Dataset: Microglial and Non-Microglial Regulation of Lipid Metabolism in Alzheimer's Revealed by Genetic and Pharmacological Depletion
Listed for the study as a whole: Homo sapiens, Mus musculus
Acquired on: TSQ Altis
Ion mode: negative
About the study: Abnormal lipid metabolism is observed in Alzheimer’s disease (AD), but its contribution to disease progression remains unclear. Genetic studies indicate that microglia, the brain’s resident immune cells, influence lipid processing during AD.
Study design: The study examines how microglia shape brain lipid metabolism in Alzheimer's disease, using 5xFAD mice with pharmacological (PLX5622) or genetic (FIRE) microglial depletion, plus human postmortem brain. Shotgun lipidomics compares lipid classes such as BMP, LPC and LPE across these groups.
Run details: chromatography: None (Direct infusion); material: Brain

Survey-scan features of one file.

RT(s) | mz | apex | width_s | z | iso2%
21 | 730.5 | 1.1e5 | 24 | - | -
21 | 821.5 | 1.1e5 | 17 | - | -
21 | 860.2 | 7.7e4 | 18 | - | -
21 | 707.3 | 7.6e4 | 10 | - | -
21 | 890.5 | 7.1e4 | 14 | - | -
21 | 854.0 | 6.3e4 | 6 | - | -
21 | 636.9 | 5.7e4 | 10 | - | -
21 | 894.7 | 5.2e4 | 15 | - | -
21 | 606.2 | 5.2e4 | 28 | - | -
21 | 949.5 | 4.6e4 | 22 | - | -
21 | 877.0 | 4.5e4 | 10 | - | -
21 | 980.3 | 3.3e4 | 3 | 1 | -
22 | 806.5 | 1.8e5 | 15 | 1 | -
22 | 810.5 | 1.5e5 | 22 | - | -
22 | 702.5 | 1.1e5 | 30 | - | -
22 | 621.2 | 7.5e4 | 5 | - | -
22 | 813.4 | 7.2e4 | 15 | - | -
22 | 674.6 | 6.4e4 | 16 | - | -
22 | 672.6 | 5.9e4 | 6 | - | -
22 | 634.4 | 5.4e4 | 7 | - | -
22 | 905.1 | 5.1e4 | 6 | - | -
22 | 649.7 | 5.0e4 | 13 | - | -
22 | 958.5 | 4.9e4 | 20 | 1 | -
22 | 948.0 | 2.0e4 | 6 | - | -
22 | 797.5 | 1.7e5 | 27 | - | -
22 | 786.6 | 1.3e5 | 22 | 1 | -
22 | 713.4 | 6.8e4 | 10 | - | -
22 | 831.1 | 6.5e4 | 8 | - | -
22 | 696.3 | 5.7e4 | 16 | - | -
22 | 874.5 | 5.7e4 | 26 | - | -
22 | 908.8 | 5.7e4 | 16 | - | -
22 | 625.7 | 4.8e4 | 8 | - | -
22 | 968.4 | 4.8e4 | 10 | 1 | -
22 | 624.1 | 4.8e4 | 21 | - | -
22 | 970.6 | 4.1e4 | 26 | - | -
23 | 840.5 | 4.4e5 | 20 | - | -
23 | 782.6 | 1.2e5 | 14 | - | -
23 | 848.6 | 1.2e5 | 22 | - | -
23 | 693.1 | 1.1e5 | 6 | - | -
23 | 629.3 | 7.2e4 | 14 | - | -
23 | 617.2 | 7.1e4 | 25 | - | -
23 | 813.8 | 7.0e4 | 6 | - | -
23 | 670.4 | 7.0e4 | 14 | - | -
23 | 825.9 | 6.2e4 | 7 | - | -
23 | 894.4 | 6.2e4 | 18 | - | -
23 | 732.0 | 6.1e4 | 10 | - | -
23 | 642.7 | 6.1e4 | 6 | - | -
23 | 618.6 | 5.7e4 | 7 | - | -
23 | 855.5 | 5.6e4 | 26 | - | -
23 | 667.5 | 5.1e4 | 7 | - | -
23 | 637.8 | 4.9e4 | 4 | - | -
23 | 919.5 | 4.9e4 | 10 | - | -
23 | 932.5 | 4.5e4 | 15 | 1 | -
23 | 990.5 | 4.1e4 | 11 | - | -
23 | 943.4 | 3.8e4 | 6 | - | -
23 | 960.8 | 3.0e4 | 18 | - | -
24 | 838.5 | 1.3e5 | 45 | - | -
24 | 819.6 | 9.4e4 | 23 | - | -
24 | 761.4 | 8.7e4 | 16 | - | -
24 | 952.7 | 7.5e4 | 16 | - | -
24 | 892.6 | 7.2e4 | 38 | - | -
24 | 654.3 | 6.8e4 | 11 | - | -
24 | 850.2 | 6.2e4 | 14 | - | -
24 | 610.3 | 6.2e4 | 14 | - | -
24 | 867.5 | 6.0e4 | 16 | - | -
24 | 735.7 | 5.8e4 | 10 | - | -
24 | 876.3 | 5.1e4 | 12 | - | -
24 | 902.5 | 5.1e4 | 25 | - | -
25 | 809.5 | 1.0e5 | 18 | - | -
25 | 633.6 | 9.1e4 | 6 | - | -
25 | 814.9 | 8.2e4 | 5 | - | -
25 | 619.2 | 7.6e4 | 28 | - | -
25 | 733.4 | 7.4e4 | 27 | - | -
25 | 660.6 | 7.1e4 | 15 | - | -
25 | 683.4 | 7.0e4 | 26 | - | -
25 | 611.1 | 6.9e4 | 18 | - | -
25 | 650.3 | 6.8e4 | 18 | - | -
25 | 608.2 | 6.5e4 | 26 | - | -
25 | 936.4 | 5.8e4 | 6 | - | -
25 | 643.2 | 5.7e4 | 33 | - | -
25 | 914.4 | 5.5e4 | 22 | - | -
25 | 736.9 | 5.3e4 | 6 | - | -
25 | 954.5 | 4.4e4 | 9 | - | -
25 | 984.3 | 4.4e4 | 3 | - | -
25 | 963.8 | 4.4e4 | 26 | - | -
25 | 616.5 | 3.6e4 | 6 | - | -
25 | 973.6 | 2.2e4 | 6 | - | -
26 | 831.6 | 9.0e4 | 13 | - | -
26 | 712.4 | 7.4e4 | 19 | - | -
26 | 691.1 | 7.2e4 | 4 | - | -
26 | 641.0 | 6.9e4 | 26 | - | -
26 | 871.5 | 5.8e4 | 9 | - | -
26 | 941.6 | 5.8e4 | 6 | - | -
26 | 671.5 | 4.9e4 | 6 | - | -
26 | 975.9 | 4.0e4 | 4 | - | -
26 | 992.7 | 3.6e4 | 12 | - | -
26 | 844.5 | 1.5e5 | 38 | - | -
26 | 888.5 | 1.2e5 | 25 | - | -
26 | 755.4 | 1.1e5 | 23 | - | -
26 | 717.5 | 1.0e5 | 14 | - | -
26 | 824.5 | 1.0e5 | 22 | 1 | -
26 | 641.4 | 8.4e4 | 10 | - | -
26 | 677.3 | 7.7e4 | 14 | - | -
26 | 760.9 | 7.2e4 | 13 | - | -
26 | 714.3 | 7.1e4 | 29 | - | -
26 | 800.8 | 6.9e4 | 14 | - | -
26 | 633.1 | 6.5e4 | 12 | - | -
26 | 868.2 | 6.1e4 | 5 | - | -
26 | 673.5 | 6.1e4 | 22 | - | -
26 | 697.1 | 6.1e4 | 11 | - | -
26 | 612.4 | 5.8e4 | 12 | - | -
26 | 617.8 | 5.7e4 | 6 | - | -
26 | 608.4 | 5.7e4 | 6 | - | -
26 | 829.4 | 5.4e4 | 21 | - | -
26 | 924.0 | 4.6e4 | 13 | - | -
26 | 954.0 | 4.1e4 | 8 | - | -
26 | 981.9 | 4.0e4 | 10 | - | -
26 | 991.0 | 3.5e4 | 9 | - | -
27 | 775.5 | 4.6e5 | 6 | - | -
27 | 748.5 | 3.5e5 | 22 | - | -
27 | 768.5 | 2.8e5 | 26 | 1 | -
27 | 822.5 | 1.5e5 | 26 | - | -
27 | 679.4 | 1.4e5 | 34 | - | -
27 | 758.5 | 8.8e4 | 51 | - | -
27 | 602.4 | 8.6e4 | 30 | - | -
27 | 826.6 | 7.6e4 | 34 | - | -
27 | 887.5 | 7.5e4 | 27 | - | -
27 | 805.5 | 7.5e4 | 23 | - | -
27 | 740.2 | 6.9e4 | 10 | - | -
27 | 604.4 | 5.9e4 | 10 | - | -
27 | 943.7 | 5.9e4 | 6 | - | -
27 | 928.8 | 5.0e4 | 10 | - | -
27 | 897.9 | 4.4e4 | 15 | - | -
27 | 982.3 | 4.4e4 | 16 | - | -
27 | 995.5 | 3.4e4 | 7 | - | -
28 | 841.5 | 2.2e5 | 20 | - | -
28 | 693.4 | 1.4e5 | 32 | - | -
28 | 754.6 | 1.3e5 | 5 | - | -
28 | 600.4 | 1.3e5 | 11 | - | -
28 | 832.5 | 1.1e5 | 38 | - | -
28 | 773.8 | 1.0e5 | 5 | - | -
28 | 850.7 | 8.3e4 | 8 | - | -
28 | 719.4 | 6.9e4 | 32 | - | -
28 | 632.1 | 6.7e4 | 16 | - | -
28 | 890.8 | 6.6e4 | 10 | - | -
28 | 642.3 | 6.2e4 | 19 | - | -
28 | 620.8 | 5.6e4 | 10 | - | -
28 | 670.1 | 5.5e4 | 7 | - | -
28 | 785.3 | 5.0e4 | 12 | - | -
28 | 926.0 | 4.9e4 | 7 | - | -
28 | 953.5 | 4.9e4 | 9 | - | -
28 | 967.4 | 4.5e4 | 13 | - | -
28 | 875.1 | 4.2e4 | 14 | - | -
28 | 985.9 | 2.7e4 | 10 | - | -
29 | 778.5 | 2.9e5 | 26 | - | -
29 | 820.5 | 1.2e5 | 25 | - | -
29 | 846.6 | 1.1e5 | 21 | - | -
29 | 839.6 | 1.0e5 | 10 | - | -
29 | 720.2 | 9.1e4 | 4 | - | -
29 | 863.6 | 8.2e4 | 8 | - | -
29 | 639.8 | 6.9e4 | 12 | - | -
29 | 634.2 | 6.2e4 | 26 | - | -
29 | 672.2 | 6.0e4 | 10 | - | -
29 | 736.1 | 5.5e4 | 8 | - | -
29 | 758.0 | 5.3e4 | 5 | - | -
29 | 698.0 | 5.1e4 | 8 | - | -
29 | 904.4 | 5.0e4 | 24 | - | -
29 | 911.5 | 4.9e4 | 35 | - | -
29 | 647.6 | 4.3e4 | 4 | - | -
29 | 956.8 | 4.2e4 | 8 | 1 | -
29 | 923.5 | 4.2e4 | 20 | - | -
29 | 998.7 | 4.1e4 | 15 | - | -
29 | 908.0 | 3.8e4 | 16 | - | -
29 | 965.9 | 3.6e4 | 10 | - | -
29 | 907.1 | 3.3e4 | 26 | - | -
29 | 929.3 | 3.3e4 | 7 | - | -
29 | 899.7 | 2.9e4 | 7 | - | -
30 | 780.5 | 1.3e5 | 23 | - | -
30 | 665.8 | 6.0e4 | 14 | - | -
30 | 926.4 | 5.8e4 | 25 | - | -
30 | 803.0 | 5.3e4 | 7 | - | -
30 | 615.5 | 5.2e4 | 20 | - | -
30 | 945.2 | 4.8e4 | 11 | - | -
30 | 987.5 | 4.8e4 | 10 | - | -
30 | 925.1 | 4.2e4 | 6 | - | -
30 | 897.5 | 4.1e4 | 19 | - | -
30 | 976.4 | 4.0e4 | 23 | - | -
30 | 981.0 | 3.5e4 | 8 | - | -
30 | 687.5 | 8.8e5 | 27 | - | -
30 | 685.4 | 1.3e5 | 10 | - | -
30 | 724.5 | 1.1e5 | 27 | - | -
30 | 711.4 | 9.4e4 | 22 | - | -
30 | 692.5 | 7.1e4 | 18 | - | -
30 | 665.1 | 6.3e4 | 14 | - | -
30 | 999.4 | 5.3e4 | 7 | - | -
30 | 644.0 | 5.0e4 | 23 | - | -
30 | 961.3 | 4.8e4 | 7 | - | -
30 | 875.7 | 4.2e4 | 8 | - | -
30 | 983.2 | 3.8e4 | 16 | - | -
30 | 956.0 | 3.7e4 | 12 | - | -
30 | 940.3 | 3.7e4 | 7 | - | -
30 | 931.0 | 3.0e4 | 7 | - | -
31 | 731.4 | 8.2e4 | 33 | - | -
31 | 952.9 | 7.0e4 | 19 | - | -
31 | 704.5 | 5.8e4 | 14 | - | -
31 | 694.9 | 5.1e4 | 8 | - | -
31 | 676.8 | 5.1e4 | 6 | - | -
31 | 899.4 | 4.9e4 | 14 | - | -
31 | 603.9 | 4.7e4 | 14 | - | -
31 | 950.5 | 4.4e4 | 23 | - | -
31 | 942.6 | 4.3e4 | 25 | - | -
31 | 966.4 | 3.8e4 | 10 | - | -
31 | 936.9 | 3.1e4 | 6 | - | -
31 | 997.0 | 2.7e4 | 15 | - | -
32 | 715.2 | 6.5e4 | 31 | - | -
32 | 609.3 | 6.3e4 | 10 | - | -
32 | 735.7 | 6.3e4 | 10 | - | -
32 | 704.1 | 6.3e4 | 12 | - | -
32 | 682.6 | 6.1e4 | 21 | - | -
32 | 656.5 | 5.9e4 | 10 | - | -
32 | 629.9 | 5.5e4 | 10 | - | -
32 | 943.2 | 5.5e4 | 6 | - | -
32 | 644.9 | 4.6e4 | 15 | - | -
32 | 653.9 | 3.9e4 | 3 | - | -
33 | 659.4 | 1.0e5 | 31 | - | -
33 | 624.6 | 7.7e4 | 6 | - | -
33 | 815.5 | 7.6e4 | 29 | - | -
33 | 799.5 | 7.3e4 | 37 | - | -
33 | 668.4 | 6.5e4 | 24 | - | -
33 | 849.5 | 6.4e4 | 24 | - | -
33 | 828.9 | 5.7e4 | 11 | - | -
33 | 922.4 | 5.5e4 | 4 | - | -
33 | 907.5 | 5.5e4 | 5 | - | -
33 | 669.6 | 5.3e4 | 10 | - | -
33 | 900.9 | 4.7e4 | 10 | - | -
33 | 825.1 | 4.6e4 | 9 | - | -
33 | 905.5 | 4.5e4 | 10 | - | -
33 | 988.7 | 4.5e4 | 8 | - | -
33 | 974.3 | 3.5e4 | 6 | - | -
33 | 903.6 | 2.9e4 | 6 | - | -
33 | 993.7 | 2.2e4 | 6 | - | -
34 | 653.4 | 7.3e4 | 30 | - | -
34 | 612.0 | 6.8e4 | 21 | - | -
34 | 647.9 | 5.8e4 | 6 | - | -
34 | 603.7 | 5.7e4 | 5 | - | -
34 | 856.7 | 5.1e4 | 6 | - | -
34 | 702.9 | 4.4e4 | 5 | - | -
34 | 869.2 | 4.4e4 | 21 | - | -
34 | 946.1 | 3.7e4 | 22 | - | -
34 | 990.1 | 3.0e4 | 10 | - | -
34 | 647.3 | 6.7e4 | 20 | - | -
34 | 852.7 | 6.6e4 | 17 | - | -
34 | 698.2 | 6.5e4 | 7 | - | -
34 | 846.0 | 5.5e4 | 7 | - | -
34 | 644.3 | 5.3e4 | 28 | - | -
34 | 958.4 | 4.8e4 | 22 | - | -
34 | 677.6 | 4.6e4 | 6 | - | -
34 | 642.6 | 4.1e4 | 6 | - | -
34 | 944.3 | 4.0e4 | 16 | - | -
34 | 915.7 | 3.4e4 | 10 | - | -
35 | 661.5 | 7.1e4 | 25 | - | -
35 | 615.2 | 6.7e4 | 12 | - | -
35 | 637.8 | 6.6e4 | 10 | - | -
35 | 848.1 | 6.4e4 | 3 | - | -
35 | 616.2 | 6.0e4 | 10 | - | -
35 | 864.7 | 5.9e4 | 6 | - | -
35 | 609.0 | 5.6e4 | 6 | - | -
35 | 891.3 | 5.5e4 | 7 | 1 | -
35 | 734.8 | 5.3e4 | 6 | - | -
35 | 867.4 | 5.1e4 | 23 | - | -
35 | 714.8 | 5.0e4 | 6 | - | -
35 | 949.3 | 3.8e4 | 14 | - | -
35 | 917.5 | 3.7e4 | 8 | - | -
35 | 636.8 | 2.9e4 | 12 | - | -
36 | 675.4 | 8.2e4 | 15 | - | -
36 | 669.1 | 6.4e4 | 19 | - | -
36 | 695.3 | 6.3e4 | 10 | - | -
36 | 735.3 | 6.2e4 | 13 | - | -
36 | 658.0 | 6.0e4 | 16 | - | -
36 | 737.0 | 5.6e4 | 15 | - | -
36 | 654.9 | 5.2e4 | 8 | - | -
36 | 609.8 | 4.6e4 | 8 | - | -
36 | 625.7 | 4.4e4 | 6 | - | -
36 | 626.6 | 4.1e4 | 6 | - | -
36 | 901.4 | 4.0e4 | 4 | - | -
36 | 947.6 | 3.9e4 | 13 | - | -
36 | 670.5 | 3.7e4 | 5 | - | -
36 | 995.1 | 3.4e4 | 10 | - | -
36 | 928.0 | 3.4e4 | 5 | - | -
37 | 633.7 | 5.4e4 | 11 | - | -
37 | 898.5 | 5.4e4 | 30 | - | -
37 | 707.5 | 4.9e4 | 4 | - | -
37 | 984.5 | 3.8e4 | 4 | - | -
38 | 786.8 | 8.7e4 | 4 | - | -
38 | 884.5 | 8.7e4 | 29 | - | -
38 | 785.5 | 7.1e4 | 16 | - | -
38 | 918.3 | 6.5e4 | 18 | - | -
38 | 606.6 | 6.2e4 | 7 | - | -
38 | 691.9 | 5.6e4 | 18 | - | -
38 | 704.5 | 4.9e4 | 5 | - | -
38 | 616.8 | 4.7e4 | 10 | - | -
38 | 645.8 | 3.8e4 | 6 | - | -
38 | 959.7 | 3.3e4 | 12 | - | -
38 | 678.4 | 3.2e5 | 19 | - | -
38 | 665.4 | 6.9e4 | 17 | - | -
38 | 891.5 | 5.7e4 | 44 | - | -
38 | 629.1 | 5.7e4 | 4 | - | -
38 | 870.2 | 5.4e4 | 3 | - | -
38 | 901.2 | 5.3e4 | 15 | - | -
38 | 851.7 | 4.2e4 | 19 | - | -
39 | 633.1 | 6.7e4 | 7 | - | -
39 | 609.2 | 6.0e4 | 7 | - | -
39 | 604.2 | 5.5e4 | 18 | - | -
39 | 617.7 | 5.4e4 | 2 | - | -
39 | 621.6 | 5.4e4 | 13 | - | -
39 | 672.6 | 4.0e4 | 5 | - | -
39 | 896.2 | 3.6e4 | 5 | - | -
39 | 998.2 | 3.0e4 | 10 | - | -
40 | 809.5 | 8.5e4 | 18 | - | -
40 | 760.1 | 8.1e4 | 10 | - | -
40 | 852.5 | 6.2e4 | 29 | - | -
40 | 676.3 | 5.4e4 | 10 | - | -
40 | 605.8 | 5.4e4 | 5 | - | -
40 | 661.1 | 5.3e4 | 3 | - | -
40 | 909.4 | 4.9e4 | 6 | - | -
40 | 713.7 | 4.8e4 | 10 | - | -
40 | 970.3 | 3.9e4 | 17 | - | -
40 | 977.3 | 3.8e4 | 6 | - | -
40 | 995.9 | 3.1e4 | 7 | - | -
41 | 762.5 | 3.6e5 | 11 | 1 | -
41 | 717.8 | 8.0e4 | 3 | - | -
41 | 859.5 | 6.3e4 | 19 | - | -
41 | 780.0 | 5.7e4 | 6 | - | -
41 | 636.0 | 5.4e4 | 8 | - | -
41 | 613.8 | 5.3e4 | 27 | - | -
41 | 696.9 | 4.9e4 | 6 | - | -
41 | 945.4 | 4.2e4 | 23 | - | -
41 | 978.8 | 4.0e4 | 6 | - | -
41 | 924.0 | 3.3e4 | 6 | - | -
42 | 620.3 | 5.3e4 | 14 | - | -
42 | 667.2 | 5.0e4 | 5 | - | -
42 | 869.7 | 4.1e4 | 9 | - | -
42 | 893.7 | 3.9e4 | 11 | - | -
42 | 987.6 | 3.8e4 | 6 | - | -
42 | 985.4 | 3.5e4 | 25 | - | -
42 | 701.5 | 1.2e5 | 43 | - | -
42 | 810.5 | 1.2e5 | 15 | - | -
42 | 798.4 | 9.2e4 | 16 | - | -
42 | 771.4 | 8.5e4 | 15 | - | -
42 | 804.3 | 5.5e4 | 5 | - | -
42 | 641.8 | 4.6e4 | 7 | - | -
42 | 988.8 | 4.2e4 | 7 | - | -
42 | 731.8 | 3.9e4 | 6 | - | -
42 | 974.4 | 2.7e4 | 8 | - | -
42 | 990.9 | 2.5e4 | 5 | - | -
43 | 693.1 | 8.9e4 | 4 | - | -
43 | 876.5 | 6.4e4 | 21 | - | -
43 | 646.2 | 5.1e4 | 12 | - | -
43 | 953.0 | 4.9e4 | 6 | - | -
43 | 901.8 | 4.6e4 | 13 | - | -
43 | 610.1 | 4.5e4 | 8 | - | -
43 | 631.8 | 3.7e4 | 10 | - | -
43 | 931.1 | 3.2e4 | 6 | - | -
43 | 997.3 | 3.2e4 | 10 | - | -
43 | 957.8 | 3.1e4 | 11 | - | -
43 | 939.9 | 2.9e4 | 10 | - | -
44 | 821.7 | 8.0e4 | 16 | - | -
44 | 756.1 | 7.3e4 | 5 | - | -
44 | 820.9 | 6.6e4 | 6 | - | -
44 | 670.3 | 5.7e4 | 17 | - | -
44 | 975.5 | 4.9e4 | 5 | - | -
44 | 996.5 | 3.7e4 | 13 | 1 | -
44 | 712.0 | 3.4e4 | 7 | - | -
44 | 963.2 | 3.1e4 | 7 | - | -
44 | 969.0 | 2.8e4 | 8 | - | -
44 | 985.0 | 2.6e4 | 10 | - | -
45 | 705.1 | 7.6e4 | 6 | - | -
45 | 623.6 | 5.9e4 | 6 | - | -
45 | 784.8 | 5.9e4 | 11 | - | -
45 | 861.6 | 5.9e4 | 5 | - | -
45 | 617.2 | 5.6e4 | 10 | - | -
45 | 632.9 | 3.7e4 | 10 | - | -
45 | 996.9 | 3.0e4 | 8 | 1 | -
45 | 965.0 | 2.5e4 | 5 | - | -
46 | 739.2 | 9.5e4 | 20 | - | -
46 | 619.4 | 7.2e4 | 11 | - | -
46 | 618.0 | 6.0e4 | 11 | - | -
46 | 657.1 | 5.8e4 | 8 | - | -
46 | 667.0 | 5.6e4 | 10 | - | -
46 | 733.6 | 4.8e4 | 16 | - | -
46 | 616.4 | 4.8e4 | 6 | - | -
46 | 925.4 | 4.5e4 | 4 | - | -
46 | 632.3 | 4.4e4 | 14 | - | -
46 | 943.7 | 4.1e4 | 12 | - | -
46 | 904.7 | 3.6e4 | 12 | - | -
46 | 977.6 | 3.3e4 | 4 | - | -
46 | 966.7 | 3.2e4 | 14 | - | -
46 | 960.9 | 3.2e4 | 9 | - | -
46 | 690.9 | 2.9e4 | 10 | - | -
47 | 659.2 | 7.5e4 | 10 | - | -
